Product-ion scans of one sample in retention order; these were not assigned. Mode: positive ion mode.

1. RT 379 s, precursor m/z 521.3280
[121.095 164]  [121.104 108]  [184.075 1000]  [212.898 150]  [339.283 140]
[438.171 157]  [481.227 121]  [481.319 414]  [481.340 144]  [482.241 95]
[482.330 95]  [483.331 149]  [483.355 97]  [505.292 102]

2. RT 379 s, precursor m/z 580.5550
[264.270 240]  [265.253 69]  [282.279 255]  [283.285 42]  [300.288 255]
[300.303 68]  [301.290 39]  [318.298 87]  [346.208 70]  [544.509 185]
[545.509 90]  [562.517 1000]  [563.520 415]  [564.537 51]

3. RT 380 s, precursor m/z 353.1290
[137.090 1000]  [149.138 283]  [158.980 289]  [159.004 326]  [171.000 665]
[172.989 412]  [199.027 369]  [201.022 503]  [306.283 476]  [311.102 348]
[311.122 534]  [312.325 706]  [314.110 267]  [324.293 540]

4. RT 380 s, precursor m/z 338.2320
[97.068 127]  [97.103 140]  [107.089 94]  [155.004 150]  [222.134 619]
[225.101 157]  [227.085 274]  [245.237 126]  [281.171 1000]  [301.079 398]
[322.268 99]  [323.189 94]  [323.281 92]  [324.284 107]

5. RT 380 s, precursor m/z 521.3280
[95.090 47]  [104.106 35]  [184.074 182]  [279.237 32]  [293.212 34]
[300.176 34]  [481.256 34]  [481.289 52]  [481.331 143]  [482.310 42]
[482.328 47]  [483.345 35]  [505.343 31]  [521.322 1000]

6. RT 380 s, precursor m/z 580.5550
[264.271 184]  [265.251 89]  [270.284 38]  [282.279 356]  [283.282 37]
[300.291 261]  [301.295 79]  [318.303 113]  [322.278 32]  [544.509 165]
[545.519 75]  [562.519 1000]  [563.523 511]  [564.525 33]

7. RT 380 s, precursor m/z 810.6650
[123.121 39]  [135.116 25]  [184.069 90]  [184.083 57]  [245.227 32]
[263.237 53]  [337.273 1000]  [338.279 230]  [339.285 100]  [599.502 410]
[600.482 33]  [600.509 128]  [617.519 92]  [618.499 26]

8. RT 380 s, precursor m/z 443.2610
[97.096 26]  [106.082 33]  [246.151 32]  [275.084 31]  [331.147 358]
[332.151 30]  [354.163 38]  [387.207 1000]  [388.213 190]  [401.336 31]
[425.312 28]  [427.356 53]  [428.294 49]  [428.350 26]

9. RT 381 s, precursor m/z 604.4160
[87.046 252]  [121.064 397]  [122.069 68]  [177.129 1000]  [178.130 101]
[207.101 266]  [219.133 59]  [263.165 343]  [322.274 145]  [323.277 146]
[569.361 396]  [570.361 182]  [587.366 95]  [604.417 72]

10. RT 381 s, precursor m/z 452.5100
[95.088 13]  [169.099 15]  [192.044 42]  [193.046 12]  [199.145 13]
[237.074 18]  [247.241 15]  [274.223 21]  [382.250 25]  [415.353 21]
[419.292 19]  [435.306 15]  [435.325 14]  [452.517 1000]

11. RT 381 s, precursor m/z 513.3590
[199.143 16]  [261.139 21]  [313.196 31]  [361.229 25]  [433.088 15]
[459.287 23]  [475.213 16]  [481.337 39]  [483.334 13]  [495.268 21]
[495.345 61]  [496.336 20]  [497.429 18]  [513.354 1000]

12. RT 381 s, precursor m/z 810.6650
[95.084 27]  [109.100 70]  [149.126 33]  [184.073 240]  [245.227 34]
[263.235 64]  [337.273 1000]  [338.277 161]  [339.288 45]  [599.503 333]
[600.510 135]  [601.499 25]  [617.514 103]  [618.524 39]

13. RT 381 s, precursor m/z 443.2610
[119.050 37]  [161.141 38]  [275.083 85]  [318.249 36]  [331.143 285]
[381.349 39]  [387.210 1000]  [388.211 214]  [389.213 36]  [398.304 34]
[407.380 34]  [415.347 53]  [425.339 57]  [427.359 57]

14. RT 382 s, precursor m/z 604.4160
[87.045 203]  [121.065 273]  [163.077 82]  [177.128 1000]  [178.133 123]
[207.096 134]  [207.107 115]  [219.136 92]  [263.163 297]  [322.273 148]
[323.278 111]  [324.288 118]  [341.268 60]  [569.359 67]

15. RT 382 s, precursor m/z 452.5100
[133.101 328]  [157.103 397]  [161.131 360]  [192.049 1000]  [283.168 268]
[301.216 312]  [354.141 288]  [384.237 316]  [412.766 436]  [415.363 838]
[419.336 320]  [435.220 304]  [435.300 454]  [435.338 425]

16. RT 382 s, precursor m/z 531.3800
[93.070 900]  [107.086 871]  [121.102 643]  [139.994 671]  [151.062 1000]
[265.255 733]  [313.214 579]  [429.366 607]  [457.337 635]  [491.319 894]
[492.316 814]  [493.320 617]  [493.346 711]  [494.333 571]

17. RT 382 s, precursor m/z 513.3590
[90.066 25]  [188.075 14]  [221.125 14]  [249.154 14]  [337.281 17]
[355.231 26]  [413.264 15]  [454.294 16]  [457.294 18]  [472.344 23]
[481.331 25]  [495.351 54]  [499.476 23]  [513.355 1000]

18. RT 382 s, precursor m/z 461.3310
[93.070 37]  [105.072 28]  [139.077 21]  [159.118 44]  [220.146 25]
[245.232 26]  [259.089 23]  [372.288 31]  [417.373 62]  [422.252 37]
[424.322 28]  [445.364 103]  [445.386 32]  [461.338 1000]

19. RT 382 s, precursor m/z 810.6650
[95.086 32]  [133.105 42]  [184.073 188]  [245.227 40]  [261.220 32]
[263.240 68]  [335.262 32]  [337.274 1000]  [338.275 199]  [339.291 57]
[599.504 354]  [600.507 192]  [617.514 74]  [618.515 62]

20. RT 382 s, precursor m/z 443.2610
[161.132 44]  [189.093 50]  [191.105 54]  [201.160 44]  [331.147 373]
[332.146 45]  [332.161 58]  [387.208 1000]  [388.214 205]  [389.203 52]
[415.345 99]  [425.304 73]  [426.312 48]  [427.355 132]

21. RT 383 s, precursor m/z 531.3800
[80.053 392]  [107.083 211]  [109.099 254]  [149.130 476]  [177.164 260]
[255.120 195]  [283.109 234]  [421.270 283]  [467.359 198]  [491.314 450]
[493.323 588]  [513.400 1000]  [514.331 218]  [516.447 300]

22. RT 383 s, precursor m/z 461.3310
[85.064 24]  [151.116 26]  [163.102 40]  [174.994 27]  [220.077 45]
[225.167 31]  [301.217 27]  [319.180 59]  [338.178 83]  [347.325 26]
[417.365 35]  [435.336 25]  [448.259 26]  [461.337 1000]

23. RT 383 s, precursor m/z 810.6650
[135.119 23]  [184.074 169]  [245.228 54]  [263.238 66]  [337.274 1000]
[338.275 205]  [339.291 53]  [360.177 24]  [599.505 285]  [600.510 103]
[601.522 28]  [617.506 65]  [617.532 43]  [618.520 48]

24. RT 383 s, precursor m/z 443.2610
[119.080 46]  [149.094 53]  [165.093 90]  [229.120 49]  [231.133 93]
[237.144 53]  [275.087 63]  [331.145 383]  [387.208 1000]  [388.207 271]
[389.210 120]  [415.360 51]  [426.292 46]  [427.355 144]

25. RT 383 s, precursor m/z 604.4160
[87.045 299]  [121.066 195]  [159.114 70]  [163.072 97]  [177.127 1000]
[178.134 96]  [207.103 299]  [263.164 314]  [293.211 85]  [313.276 60]
[322.274 181]  [323.276 213]  [324.285 104]  [409.347 74]

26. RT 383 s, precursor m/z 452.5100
[121.099 537]  [145.106 470]  [147.118 506]  [149.097 736]  [192.046 1000]
[207.124 432]  [231.176 878]  [297.215 460]  [395.270 450]  [415.354 957]
[419.328 484]  [436.293 535]  [437.299 926]  [437.336 480]

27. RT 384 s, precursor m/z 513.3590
[119.087 24]  [193.056 31]  [298.233 27]  [305.174 23]  [323.269 17]
[381.256 16]  [395.164 19]  [404.258 17]  [455.297 19]  [481.326 21]
[494.304 19]  [495.325 57]  [496.352 23]  [513.354 1000]

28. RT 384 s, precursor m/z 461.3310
[130.993 53]  [135.084 56]  [160.127 74]  [191.145 60]  [210.127 57]
[322.187 53]  [387.341 128]  [412.298 58]  [417.381 94]  [419.464 52]
[427.332 73]  [445.295 51]  [445.368 122]  [461.336 1000]

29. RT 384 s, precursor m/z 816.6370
[86.095 133]  [104.107 100]  [125.003 49]  [184.074 1000]  [185.073 75]
[185.083 79]  [265.197 36]  [507.297 85]  [535.289 858]  [536.291 265]
[639.495 137]  [640.505 89]  [797.513 35]  [799.530 49]

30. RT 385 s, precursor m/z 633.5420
[69.076 237]  [89.060 248]  [177.137 271]  [261.221 381]  [324.291 328]
[337.264 569]  [337.285 291]  [349.315 235]  [353.264 1000]  [491.371 230]
[579.234 281]  [579.388 415]  [597.400 557]  [615.400 352]

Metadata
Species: Lecanicillium psalliotae
Mass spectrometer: Xevo TQ MS
Sample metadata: strain: H35; medium: brown rice
Data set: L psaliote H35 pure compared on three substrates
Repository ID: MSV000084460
